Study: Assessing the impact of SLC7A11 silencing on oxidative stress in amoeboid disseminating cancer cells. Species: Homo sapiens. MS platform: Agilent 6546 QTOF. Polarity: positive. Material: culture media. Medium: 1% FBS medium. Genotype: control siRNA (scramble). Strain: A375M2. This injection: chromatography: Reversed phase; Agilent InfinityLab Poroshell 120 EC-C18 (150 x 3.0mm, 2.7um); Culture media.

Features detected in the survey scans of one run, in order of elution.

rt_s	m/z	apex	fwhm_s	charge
889	557.212	8.1e3	5	-
892	274.270	4.0e4	5	1
892	313.353	1.2e4	9	-
893	213.143	2.5e4	7	-
893	453.205	1.4e4	5	-
893	240.228	6.2e3	6	-
894	338.337	3.6e4	7	1
894	377.345	2.0e4	7	1
894	320.326	7.4e3	5	-
894	301.281	5.6e3	5	-
895	196.905	2.8e4	147	-
896	318.296	1.8e4	5	-
896	340.277	1.2e4	6	-
896	353.225	6.1e3	5	-
897	230.244	9.6e3	5	-
898	539.146	2.0e4	6	1
898	236.897	1.3e4	168	-
900	453.183	7.3e3	4	-
900	539.398	6.2e3	12	-
902	335.100	9.8e3	14	-
902	362.321	6.6e3	5	-
904	214.915	4.0e4	166	-
904	249.218	2.5e4	15	1
904	268.296	6.4e3	10	-
906	505.328	2.3e4	14	1
907	399.193	1.6e4	20	-
907	240.229	1.4e4	7	-
908	365.272	1.9e4	7	1
908	343.290	1.2e4	6	-
909	353.225	1.1e4	8	1
911	198.938	6.3e3	125	-
912	523.173	3.7e4	7	1
912	583.247	9.4e3	5	1
915	451.224	6.6e3	7	-
915	356.369	6.3e3	6	-
917	353.384	7.4e3	9	-
919	250.174	1.4e4	11	1
920	466.236	1.2e4	5	-
921	397.178	1.4e4	8	1
921	773.266	1.2e4	6	1
922	664.193	7.7e3	6	-
922	200.235	6.0e3	5	-
922	365.188	5.7e3	14	-
923	441.204	9.8e3	6	-
925	261.221	2.3e4	5	1
926	471.214	8.2e3	26	-
926	327.128	6.0e3	4	-
927	458.342	7.6e3	6	-
928	614.174	1.4e4	9	1
928	301.071	1.1e4	7	-
928	1231.329	6.8e3	7	1
928	332.326	6.6e3	11	-
928	1253.313	6.0e3	9	1
929	638.151	1.8e4	9	1
929	706.138	5.6e3	8	-
929	327.561	5.6e3	11	-
930	320.200	9.0e3	6	-
931	435.149	2.7e4	10	1
931	426.158	6.6e3	6	-
938	214.250	2.7e4	7	1
938	1162.618	1.3e4	7	1
939	1178.613	6.0e3	6	1
940	967.469	5.7e3	4	1
941	472.297	3.9e4	6	1
941	453.071	3.1e4	6	1
941	414.295	1.9e4	6	1
941	432.306	1.6e4	6	1
941	367.132	9.4e3	6	-
941	494.279	7.3e3	6	-
941	274.095	5.7e3	5	-
941	488.265	5.6e3	5	-
943	230.245	1.9e4	7	1
943	523.173	5.7e3	7	-
943	547.235	5.6e3	5	-
945	381.184	2.1e4	8	1
945	628.340	7.5e3	5	-
947	387.317	9.2e3	6	1
947	403.289	6.3e3	5	-
948	228.266	7.2e3	6	-
949	298.866	7.3e3	134	-
949	387.137	7.3e3	7	-
949	228.240	5.7e3	5	-
952	435.230	7.6e3	8	-
954	611.239	1.9e4	7	1
955	773.267	9.2e3	6	-
955	409.174	6.4e3	7	-
957	467.154	3.0e4	5	1
958	272.255	1.5e4	7	1
959	294.237	9.8e3	7	-
959	102.090	8.6e3	7	-
960	158.152	3.4e4	7	1
960	563.370	1.1e4	16	1
960	389.179	7.2e3	6	-
961	402.315	7.8e3	5	-
961	555.390	5.8e3	41	-
962	363.293	8.0e3	7	-
962	296.180	7.5e3	5	-
962	564.372	5.8e3	8	-
963	273.106	3.2e4	6	1
963	472.298	7.8e3	6	1
963	787.505	6.3e3	6	1
964	1067.799	5.7e3	20	-
965	247.128	3.1e4	7	1
966	341.385	1.1e4	24	1
967	277.249	2.5e4	22	-
967	403.288	7.8e3	6	-
970	326.374	1.5e4	12	1
970	789.240	8.4e3	7	1
971	664.194	1.1e4	15	-
972	278.253	6.1e3	20	-
973	265.102	1.6e4	6	1
973	538.247	1.2e4	6	1
973	220.932	7.9e3	224	-
974	555.367	7.6e3	22	-
975	412.350	6.6e3	5	-
976	455.220	1.3e4	10	1
977	271.185	1.3e4	9	-
977	342.369	7.1e3	6	-
977	486.161	7.0e3	6	-
980	353.226	1.3e4	10	1
980	302.302	6.4e3	7	-
981	340.353	1.0e4	6	-
981	409.175	6.6e3	6	-
982	265.101	2.2e4	6	1
982	329.312	7.5e3	7	-
984	339.151	2.1e4	6	1
984	262.140	8.7e3	6	-
984	333.132	5.6e3	5	-
985	309.127	3.4e4	6	1
985	277.177	1.8e4	6	1
988	253.261	3.8e4	8	1
988	648.220	8.2e3	8	1
989	437.230	5.9e3	66	-
990	337.122	2.5e4	6	-
990	409.143	7.6e3	12	-
994	309.127	3.0e4	6	1
995	419.236	1.1e4	7	1
995	435.210	5.8e3	7	-
997	342.370	1.1e4	6	-
998	569.375	7.1e3	7	-
998	489.297	6.7e3	14	1
999	769.296	2.1e4	9	1
999	340.354	1.3e4	6	-
999	1053.791	7.9e3	35	-
1001	447.122	9.1e3	6	1
1001	1069.783	5.9e3	32	-
1002	546.347	7.3e3	48	-
1003	372.117	9.9e3	5	-
1003	122.070	6.6e3	106	-
1004	299.180	1.2e4	6	-
1005	524.366	7.4e3	41	1
1007	340.354	1.4e4	6	1
1007	242.915	6.7e3	136	-
1008	619.193	7.9e3	7	-
1009	383.179	5.7e3	10	-
1010	417.140	3.3e4	6	1
1010	419.156	1.7e4	5	1
1011	355.146	3.9e4	6	1
1011	311.182	3.6e4	6	1
1011	255.120	3.0e4	6	1
1011	237.110	2.2e4	6	1
1011	209.115	1.8e4	6	1
1011	349.132	8.5e3	7	-
1011	293.066	7.3e3	8	-
1012	917.596	6.9e3	11	1
1012	1053.817	6.2e3	20	-
1012	423.132	5.6e3	7	-
1013	403.195	1.9e4	8	1
1013	515.278	1.4e4	22	1
1013	419.167	1.0e4	6	1
1014	342.370	1.4e4	6	1
1014	290.281	7.4e3	5	-
1015	297.287	5.6e3	6	-
1017	369.185	3.0e4	6	1
1017	374.323	1.9e4	6	1
1017	587.298	6.3e3	19	-
1018	340.354	2.0e4	7	1
1019	277.175	9.5e3	8	-
1021	451.160	3.4e4	6	1
1021	365.310	2.7e4	6	-
1021	879.709	7.6e3	5	1
1021	773.269	7.0e3	12	-
1021	343.329	6.1e3	5	1
1021	537.204	5.6e3	7	1
1022	449.144	1.7e4	5	1
1022	393.305	1.3e4	6	-
1022	371.323	1.1e4	9	1
1022	268.260	8.4e3	6	-
1025	242.282	3.4e4	7	1
1027	258.276	1.4e4	6	1
1027	513.262	6.6e3	13	1
1027	286.878	5.5e3	157	-
1028	456.194	5.7e3	6	1
1028	556.371	5.6e3	14	-
1029	373.158	1.3e4	6	1
1030	319.055	1.9e4	7	1
1030	1069.786	8.3e3	43	1
1031	555.365	1.6e4	32	-
1032	412.318	4.1e4	6	1
1032	423.195	6.5e3	6	-
